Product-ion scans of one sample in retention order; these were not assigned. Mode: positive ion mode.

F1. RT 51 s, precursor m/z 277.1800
mass/charge = 86.0612, 87.0446, 88.0486, 149.0252, 158.0835, 172.0968, 173.0864, 173.1026, 213.9246
rel. int. = 2, 56, 2, 7, 7, 100, 2, 12, 2

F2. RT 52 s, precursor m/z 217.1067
mass/charge = 83.0460, 83.0507, 84.9609, 86.0610, 87.0454, 89.0607, 101.0614, 111.0444, 117.1256, 127.0769, 129.0562, 155.0702, 156.0755, 157.0261, 158.0308, 158.0832, 172.0996, 172.9539, 173.0808, 176.9357, 190.9538, 193.9493, 194.9435, 195.9465, 212.9562, 217.1063
rel. int. = 3, 14, 3, 3, 11, 4, 16, 33, 3, 4, 16, 88, 5, 26, 6, 14, 3, 9, 38, 4, 6, 5, 100, 17, 5, 66

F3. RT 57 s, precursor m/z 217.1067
mass/charge = 83.0504, 83.0865, 84.9609, 87.0456, 89.0609, 99.0452, 101.0606, 111.0443, 127.0764, 129.0563, 155.0702, 156.0750, 157.0262, 158.0313, 158.0835, 172.9548, 173.0833, 174.0865, 190.9548, 193.9498, 194.9436, 195.9435, 199.0981, 212.9573, 217.1060
rel. int. = 8, 3, 3, 10, 3, 2, 4, 34, 4, 15, 77, 3, 28, 5, 12, 9, 37, 3, 3, 4, 100, 16, 5, 11, 82

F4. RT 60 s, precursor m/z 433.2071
mass/charge = 83.0507, 111.0444, 127.0767, 155.0702, 156.0758, 173.0834, 217.1106, 345.1591, 389.1870, 433.2068
rel. int. = 5, 15, 2, 100, 9, 20, 15, 3, 7, 39

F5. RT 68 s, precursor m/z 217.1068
mass/charge = 83.0506, 86.0613, 86.9570, 87.0455, 89.0608, 101.0613, 111.0444, 127.0770, 129.0565, 155.0704, 156.0754, 157.0261, 158.0315, 158.0708, 158.0832, 172.0984, 172.9545, 173.0811, 174.0850, 176.9352, 190.9543, 192.1539, 193.9498, 194.9437, 195.9458, 212.9562, 217.1061
rel. int. = 11, 4, 2, 13, 4, 15, 26, 3, 12, 74, 6, 19, 10, 2, 11, 3, 6, 33, 4, 4, 5, 3, 5, 100, 9, 9, 71

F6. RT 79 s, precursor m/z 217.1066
mass/charge = 83.0461, 83.0505, 85.0662, 86.0613, 87.0456, 89.0612, 101.0602, 111.0457, 114.0926, 123.0821, 127.0766, 129.0563, 130.0333, 155.0704, 156.0748, 157.0261, 158.0311, 158.0834, 172.9544, 173.0811, 190.9531, 193.9490, 194.9436, 195.9454, 199.0985, 205.0675, 212.9567, 217.1063
rel. int. = 3, 13, 3, 9, 13, 4, 28, 30, 3, 3, 3, 12, 3, 77, 8, 20, 5, 14, 13, 44, 5, 8, 100, 4, 9, 3, 5, 79

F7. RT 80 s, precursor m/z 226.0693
mass/charge = 86.0613, 90.9772, 124.0471, 155.0597, 158.0812, 158.9660, 159.0856, 160.0985, 163.9426, 165.0444, 170.0815, 178.0520, 180.0674, 181.9529, 184.9707, 185.9290, 203.9419, 208.0640, 226.0712
rel. int. = 4, 46, 2, 13, 100, 2, 6, 5, 12, 16, 22, 3, 4, 5, 5, 3, 3, 16, 3

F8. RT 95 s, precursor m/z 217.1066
mass/charge = 83.0506, 85.0660, 86.0608, 87.0455, 89.0250, 101.0602, 111.0446, 112.0772, 127.0762, 129.0563, 130.0873, 144.1038, 155.0703, 156.0749, 157.0261, 158.0302, 158.0812, 159.0864, 172.0966, 172.9546, 173.0812, 190.9544, 193.9501, 194.9438, 195.9458, 199.0987, 212.9565, 217.1060
rel. int. = 11, 3, 20, 55, 2, 29, 17, 4, 3, 8, 2, 10, 64, 3, 27, 2, 100, 4, 16, 4, 28, 2, 3, 60, 7, 2, 3, 64

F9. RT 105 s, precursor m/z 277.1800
mass/charge = 86.0612, 87.0455, 101.0612, 149.0238, 158.0812, 159.0861, 172.0966, 173.0824, 173.1025, 186.1148, 193.9271, 194.9304, 213.9256, 228.8117, 267.7804
rel. int. = 6, 44, 6, 23, 90, 4, 100, 4, 15, 12, 3, 3, 13, 4, 3

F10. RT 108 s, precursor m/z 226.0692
mass/charge = 86.0616, 90.9783, 130.0882, 144.1043, 155.0599, 158.0836, 159.0869, 163.9429, 165.0423, 170.0841, 180.0670, 181.9538, 208.0643, 226.0731
rel. int. = 6, 28, 18, 9, 3, 100, 11, 7, 9, 9, 3, 6, 6, 6

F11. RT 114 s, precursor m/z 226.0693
mass/charge = 86.0614, 90.9772, 128.9520, 130.0864, 144.1038, 146.9624, 155.0589, 158.0812, 159.0868, 163.9426, 165.0444, 170.0815, 180.0677, 181.9534, 184.9726, 186.9583, 208.0607, 226.0725
rel. int. = 9, 39, 2, 21, 7, 3, 4, 100, 10, 10, 9, 16, 2, 3, 3, 2, 12, 3

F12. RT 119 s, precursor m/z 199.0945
mass/charge = 84.9609, 88.9698, 90.9491, 100.0762, 106.9805, 106.9932, 118.9734, 125.0026, 125.9622, 126.9979, 128.9509, 130.0863, 131.0910, 131.9758, 135.9455, 140.0708, 141.0756, 146.9614, 153.9577, 155.9765, 158.0044, 158.9613, 159.1486, 176.0159, 176.9742, 177.9582, 194.9462, 199.0942
rel. int. = 6, 16, 4, 29, 3, 13, 4, 40, 7, 4, 100, 52, 5, 6, 38, 43, 8, 81, 22, 7, 13, 32, 3, 14, 18, 6, 17, 35

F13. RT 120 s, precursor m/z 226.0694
mass/charge = 83.0868, 84.9611, 86.0614, 87.0454, 90.9772, 128.9521, 130.0881, 144.1029, 155.0597, 158.0811, 158.9657, 159.0866, 160.0986, 163.9424, 165.0444, 170.0835, 178.0515, 180.0682, 181.9539, 184.9704, 186.9589, 193.0387, 208.0611, 226.0722
rel. int. = 2, 2, 10, 2, 38, 3, 10, 3, 6, 100, 3, 9, 3, 8, 12, 8, 2, 9, 7, 2, 3, 2, 18, 2

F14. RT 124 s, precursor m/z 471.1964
mass/charge = 87.0454, 122.0179, 141.9154, 172.0966, 173.1022, 184.1347, 186.1132, 200.1547, 240.0874, 254.1044, 273.9237
rel. int. = 21, 4, 4, 100, 5, 3, 5, 3, 14, 36, 4

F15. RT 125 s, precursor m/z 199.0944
mass/charge = 88.9699, 90.9489, 97.0086, 100.0760, 106.9935, 107.9517, 114.9732, 125.0028, 125.9617, 128.1447, 128.9509, 130.0865, 131.0908, 131.9750, 132.1038, 135.9457, 140.0706, 141.0762, 146.9615, 153.9557, 155.9763, 158.0049, 158.9636, 176.0155, 176.9745, 177.9578, 194.9464, 199.0942
rel. int. = 19, 6, 5, 29, 16, 4, 15, 41, 11, 6, 100, 35, 7, 5, 4, 32, 33, 4, 91, 25, 6, 20, 38, 13, 22, 6, 20, 50

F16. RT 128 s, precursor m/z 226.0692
mass/charge = 84.9611, 86.0612, 87.0453, 90.9772, 128.9519, 130.0882, 135.9462, 155.0593, 158.0813, 158.9656, 159.0867, 163.9429, 165.0439, 169.0756, 170.0819, 180.0680, 181.9538, 184.9734, 208.0633, 226.0727
rel. int. = 3, 4, 3, 64, 2, 15, 3, 5, 100, 3, 10, 8, 9, 3, 15, 10, 9, 2, 12, 4

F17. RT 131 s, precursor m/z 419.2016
mass/charge = 87.0446, 88.0487, 90.9782, 168.1335, 172.0990, 202.1106, 359.1861
rel. int. = 100, 4, 5, 4, 23, 58, 8

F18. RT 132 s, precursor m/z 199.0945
mass/charge = 86.0610, 88.9698, 90.9485, 97.0088, 100.0772, 101.0611, 106.9936, 114.9731, 123.0456, 125.0043, 125.9619, 128.1445, 128.9510, 130.0882, 131.9748, 135.9470, 140.0724, 141.0753, 146.9634, 153.9561, 155.9764, 158.0048, 158.9618, 176.0149, 176.9731, 177.9583, 194.9464, 199.0943
rel. int. = 5, 18, 5, 5, 29, 7, 21, 6, 5, 40, 10, 6, 100, 38, 6, 43, 47, 5, 74, 36, 8, 6, 40, 6, 13, 6, 15, 46

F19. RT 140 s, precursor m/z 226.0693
mass/charge = 81.0714, 84.9611, 86.0613, 90.9771, 128.9521, 130.0874, 144.1032, 146.9621, 155.0598, 158.0813, 158.9662, 159.0861, 160.0986, 161.9706, 163.9419, 165.0442, 166.0522, 167.0544, 170.0834, 180.0675, 181.9531, 184.9721, 208.0635, 226.0719
rel. int. = 3, 3, 6, 98, 5, 5, 4, 3, 3, 100, 5, 6, 4, 3, 6, 15, 29, 3, 17, 4, 5, 3, 13, 3

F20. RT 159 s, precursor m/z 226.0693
mass/charge = 84.9609, 86.0614, 90.9772, 91.0562, 93.0709, 128.9520, 130.0878, 135.0452, 146.9633, 155.0588, 158.0812, 158.9661, 159.0861, 162.0082, 163.9425, 165.0442, 169.0739, 170.0831, 181.9531, 186.9581, 208.0637, 226.0724
rel. int. = 3, 3, 100, 2, 3, 3, 11, 4, 3, 3, 84, 12, 6, 3, 18, 14, 3, 10, 6, 4, 13, 3

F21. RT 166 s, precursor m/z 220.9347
mass/charge = 90.9772, 91.0554, 119.0508, 130.0879, 131.1036, 135.0453, 137.1541, 163.0405, 163.0774, 174.9869, 175.0302, 178.1227, 193.0405
rel. int. = 100, 6, 26, 6, 3, 4, 3, 6, 14, 6, 16, 31, 6

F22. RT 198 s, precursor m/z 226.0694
mass/charge = 81.0710, 84.9606, 86.0614, 87.0454, 90.9772, 94.9558, 97.0662, 107.0507, 109.0662, 121.1024, 130.0872, 144.1030, 146.9622, 155.0589, 158.0812, 158.9662, 159.0870, 162.0091, 163.0042, 163.1143, 163.9422, 165.0441, 170.0838, 180.0676, 181.9525, 182.7913, 208.0631, 209.1199
rel. int. = 3, 4, 9, 3, 100, 2, 2, 4, 3, 4, 4, 4, 4, 5, 91, 12, 10, 4, 4, 4, 12, 15, 13, 5, 5, 3, 10, 5

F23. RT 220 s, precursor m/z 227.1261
mass/charge = 81.0709, 84.9610, 86.0612, 90.9771, 93.0711, 97.1022, 125.0983, 128.9520, 130.0877, 153.9580, 155.0591, 158.0814, 158.9660, 159.0863, 160.0997, 163.0038, 163.9422, 170.0833, 181.1245, 181.9529, 186.9582, 204.8025, 209.1561, 227.1250
rel. int. = 3, 5, 3, 100, 3, 3, 3, 5, 4, 3, 5, 25, 4, 4, 3, 4, 18, 23, 6, 5, 4, 3, 4, 35

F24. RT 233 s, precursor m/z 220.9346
mass/charge = 87.0452, 90.9772, 91.0556, 97.0809, 119.0508, 130.0876, 135.0447, 155.1589, 163.0410, 163.0772, 175.0298, 178.1255
rel. int. = 4, 100, 4, 3, 23, 6, 8, 3, 6, 6, 6, 25

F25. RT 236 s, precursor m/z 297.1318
mass/charge = 84.9610, 96.9747, 109.1023, 123.1184, 133.0651, 134.0689, 180.1387, 202.1095, 229.0811, 232.9319, 250.9389, 297.1309
rel. int. = 3, 1, 2, 2, 21, 2, 2, 3, 2, 11, 14, 100

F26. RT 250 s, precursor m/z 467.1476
mass/charge = 101.0494, 104.9081, 133.0661, 319.1206, 423.1842, 451.1816
rel. int. = 17, 15, 48, 20, 33, 100

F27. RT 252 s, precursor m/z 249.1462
mass/charge = 77.0450, 86.0613, 87.0454, 121.1028, 145.1022, 158.0830, 159.1542, 171.1153, 220.1852, 226.9578, 249.1472
rel. int. = 8, 20, 16, 10, 9, 19, 9, 13, 10, 15, 100

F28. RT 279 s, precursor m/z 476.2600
mass/charge = 111.0455, 129.0561, 133.0649, 134.0685, 151.0777, 279.1230, 297.1334, 298.1369
rel. int. = 3, 2, 100, 10, 5, 8, 30, 6

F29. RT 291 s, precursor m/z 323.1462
mass/charge = 78.9889, 81.0707, 95.0867, 123.1181, 217.1102, 251.1284
rel. int. = 36, 49, 45, 61, 76, 100

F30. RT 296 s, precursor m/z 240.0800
mass/charge = 81.0712, 83.0867, 86.0616, 87.0446, 88.0491, 89.0608, 95.0506, 95.0871, 105.0339, 107.0874, 109.1023, 121.1028, 133.0868, 158.0813, 163.0390, 163.1497, 164.0441, 172.0969, 173.1006, 209.0626, 223.1724
rel. int. = 4, 2, 5, 70, 4, 2, 4, 7, 41, 4, 2, 4, 2, 26, 47, 2, 4, 100, 11, 4, 6

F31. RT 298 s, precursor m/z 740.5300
mass/charge = 79.0552, 81.0705, 82.0744, 83.0867, 91.0555, 93.0714, 95.0871, 105.0711, 107.0871, 109.1028, 119.0869, 121.1029, 123.1186, 133.1028, 135.1179, 137.1338, 147.1187, 175.1498, 184.0755, 263.2401, 306.2846, 337.2800, 551.5128, 552.5132, 598.5074, 599.5034, 600.5057, 601.5128
rel. int. = 3, 53, 3, 4, 3, 15, 31, 4, 5, 19, 4, 10, 13, 5, 5, 3, 4, 3, 4, 4, 10, 4, 11, 5, 5, 100, 61, 18

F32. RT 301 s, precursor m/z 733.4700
mass/charge = 79.0557, 81.0705, 83.0870, 89.0611, 91.0555, 93.0712, 95.0812, 95.0870, 109.1028, 123.1180, 134.9818, 184.0737, 255.9740, 365.2112, 419.0977, 453.2387, 550.5200, 599.5152, 600.5158, 604.2196, 621.4841, 622.4888, 623.5106, 733.4780
rel. int. = 3, 20, 4, 11, 3, 4, 5, 20, 4, 4, 100, 26, 3, 3, 3, 4, 4, 15, 5, 3, 79, 42, 11, 26

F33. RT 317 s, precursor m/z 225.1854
mass/charge = 81.0705, 83.0861, 85.0290, 85.0654, 85.1018, 90.9772, 93.0703, 95.0860, 97.0663, 97.1017, 99.0809, 107.0871, 109.1016, 111.0808, 111.1173, 113.0600, 113.0963, 121.1013, 123.1170, 125.0964, 129.1291, 135.1169, 137.1326, 153.1277, 158.0835, 179.1793, 207.1776, 225.1885
rel. int. = 26, 100, 91, 15, 9, 28, 8, 38, 14, 13, 12, 8, 32, 13, 8, 13, 8, 10, 19, 11, 11, 9, 8, 8, 16, 13, 29, 62

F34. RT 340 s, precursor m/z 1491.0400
mass/charge = 86.0970, 125.0000, 146.9818, 184.0734, 185.0768, 597.4857, 598.4887, 721.4752, 780.5516, 781.5555, 782.5672
rel. int. = 17, 6, 17, 100, 3, 5, 2, 4, 13, 5, 3

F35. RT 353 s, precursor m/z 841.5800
mass/charge = 85.0766, 86.0807, 110.0729, 131.0833, 184.0734, 262.2578, 280.2685, 662.6052
rel. int. = 100, 2, 18, 16, 13, 6, 5, 10

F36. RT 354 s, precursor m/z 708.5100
mass/charge = 81.0705, 93.0704, 95.0860, 134.9819, 327.0779, 328.0814, 383.1407, 384.1443, 439.2036, 440.2067, 441.2103, 495.2661, 496.2696, 497.2714, 551.3287, 552.3323, 553.3372, 575.5037, 595.4709, 596.4763, 597.4857, 598.4904, 607.3912, 608.3945, 609.3981, 663.4537, 664.4576, 665.4592
rel. int. = 5, 2, 5, 23, 12, 3, 36, 9, 65, 23, 3, 100, 40, 6, 46, 21, 3, 3, 5, 3, 17, 5, 49, 25, 5, 38, 23, 4

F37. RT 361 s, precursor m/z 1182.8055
mass/charge = 307.1153, 327.0836, 363.1798, 383.1407, 384.1475, 439.2038, 440.2088, 475.3058, 495.2000, 495.2657, 496.2695, 497.2806, 520.3635, 551.3277, 552.3325, 597.4955, 607.3921, 608.3916, 609.4059, 663.3483, 663.4527, 664.4576, 665.4750, 708.5257, 709.5084
rel. int. = 6, 3, 10, 23, 3, 51, 12, 3, 4, 100, 39, 2, 2, 53, 25, 6, 50, 20, 2, 4, 72, 36, 2, 8, 3

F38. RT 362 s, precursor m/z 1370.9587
mass/charge = 327.0773, 383.1405, 384.1439, 439.2032, 440.2064, 495.2658, 496.2691, 551.3283, 552.3316, 607.3911, 608.3943, 663.4534, 664.4567, 665.4594, 708.5112, 709.5137
rel. int. = 5, 19, 4, 52, 12, 100, 29, 50, 17, 55, 21, 91, 40, 3, 9, 4

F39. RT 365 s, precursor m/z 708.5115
mass/charge = 81.0706, 134.9818, 327.0779, 328.0815, 383.1407, 384.1438, 439.2034, 440.2066, 441.2113, 495.2659, 496.2691, 497.2729, 551.3285, 552.3315, 553.3335, 575.5048, 597.4850, 598.4887, 607.3913, 608.3943, 609.4016, 663.4534, 664.4574, 665.4603
rel. int. = 3, 12, 12, 3, 34, 10, 64, 21, 3, 100, 39, 5, 47, 22, 3, 2, 10, 2, 42, 21, 3, 35, 20, 4

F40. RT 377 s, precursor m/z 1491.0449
mass/charge = 86.0970, 125.0000, 146.9818, 184.0508, 184.0734, 185.0771, 597.4841, 721.4744, 780.5516, 781.5558, 782.5728
rel. int. = 14, 5, 8, 4, 100, 4, 3, 2, 11, 5, 2

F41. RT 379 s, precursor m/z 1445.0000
mass/charge = 81.0705, 86.0970, 95.0860, 125.0000, 134.9818, 184.0509, 184.0734, 185.0769, 599.5033, 600.5043, 621.4854, 622.4879, 623.4954, 733.4767, 734.4801, 735.4890, 758.5698, 759.5737
rel. int. = 3, 10, 3, 5, 17, 4, 100, 7, 3, 2, 11, 8, 3, 9, 7, 3, 6, 3

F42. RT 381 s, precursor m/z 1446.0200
mass/charge = 81.0706, 86.0971, 95.0861, 125.0001, 134.9819, 184.0734, 185.0767, 621.4855, 622.4900, 623.4964, 733.4774, 734.4810, 735.4850, 758.5693, 759.5714
rel. int. = 3, 11, 3, 5, 14, 100, 7, 8, 8, 6, 8, 7, 6, 6, 4

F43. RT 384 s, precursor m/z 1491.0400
mass/charge = 86.0970, 125.0000, 146.9818, 184.0734, 185.0768, 597.4865, 721.4780, 780.5521, 781.5563
rel. int. = 14, 6, 10, 100, 5, 3, 2, 10, 5

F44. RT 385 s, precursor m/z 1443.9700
mass/charge = 81.0704, 86.0970, 93.0713, 95.0860, 109.1028, 124.9999, 134.9818, 184.0734, 185.0772, 453.2463, 599.5034, 600.5047, 619.4711, 620.4757, 621.4846, 622.4892, 731.4605, 732.4619, 733.4774, 734.4799, 758.5697
rel. int. = 5, 9, 2, 5, 2, 4, 26, 100, 5, 2, 5, 2, 2, 2, 22, 9, 3, 3, 22, 9, 5

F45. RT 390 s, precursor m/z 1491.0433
mass/charge = 86.0970, 125.0000, 146.9818, 184.0734, 185.0770, 597.4849, 721.4755, 780.5515, 781.5565, 782.5654
rel. int. = 13, 5, 12, 100, 5, 3, 3, 11, 5, 3

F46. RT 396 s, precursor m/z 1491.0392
mass/charge = 86.0970, 124.9999, 146.9817, 184.0733, 185.0769, 597.4856, 721.4769, 780.5506, 781.5561, 782.5655
rel. int. = 16, 6, 11, 100, 5, 3, 2, 10, 4, 3

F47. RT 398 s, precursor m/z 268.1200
mass/charge = 81.0711, 87.0455, 88.0487, 98.9847, 101.0612, 102.0642, 172.0967, 173.1034, 186.1125, 187.1156, 200.1307, 208.0962
rel. int. = 3, 48, 2, 14, 58, 2, 56, 8, 100, 14, 2, 3

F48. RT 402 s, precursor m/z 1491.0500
mass/charge = 86.0980, 125.0018, 146.9840, 184.0764, 185.0799, 597.4858, 721.4769, 780.5516, 781.5568, 782.5654, 804.5505
rel. int. = 14, 6, 12, 100, 4, 4, 3, 14, 6, 4, 3

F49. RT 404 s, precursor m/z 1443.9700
mass/charge = 81.0705, 86.0970, 95.0861, 124.9999, 134.9818, 184.0508, 184.0734, 185.0794, 453.2350, 599.5044, 619.4772, 620.4828, 621.4849, 622.4870, 731.4577, 732.4635, 733.4770, 734.4797, 758.5742, 759.5880
rel. int. = 4, 9, 4, 5, 23, 4, 100, 4, 3, 3, 2, 3, 24, 10, 4, 4, 23, 9, 7, 3

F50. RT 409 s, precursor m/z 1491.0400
mass/charge = 86.0970, 125.0000, 146.9818, 184.0734, 185.0767, 597.4852, 721.4787, 780.5523, 781.5547, 782.5677, 804.5549
rel. int. = 15, 5, 14, 100, 4, 4, 3, 10, 4, 4, 3

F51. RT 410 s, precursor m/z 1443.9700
mass/charge = 81.0706, 86.0970, 95.0862, 125.0002, 134.9818, 184.0509, 184.0734, 185.0772, 599.5009, 620.4843, 621.4852, 622.4902, 731.4753, 732.4785, 733.4764, 734.4792, 758.5714
rel. int. = 4, 8, 4, 4, 21, 4, 100, 4, 4, 2, 17, 7, 3, 2, 15, 7, 4

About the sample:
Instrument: Q-Exactive
This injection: method: Q-Exactive LC-MS/MS; run type: blank
Project: 3D-Maize I
Repository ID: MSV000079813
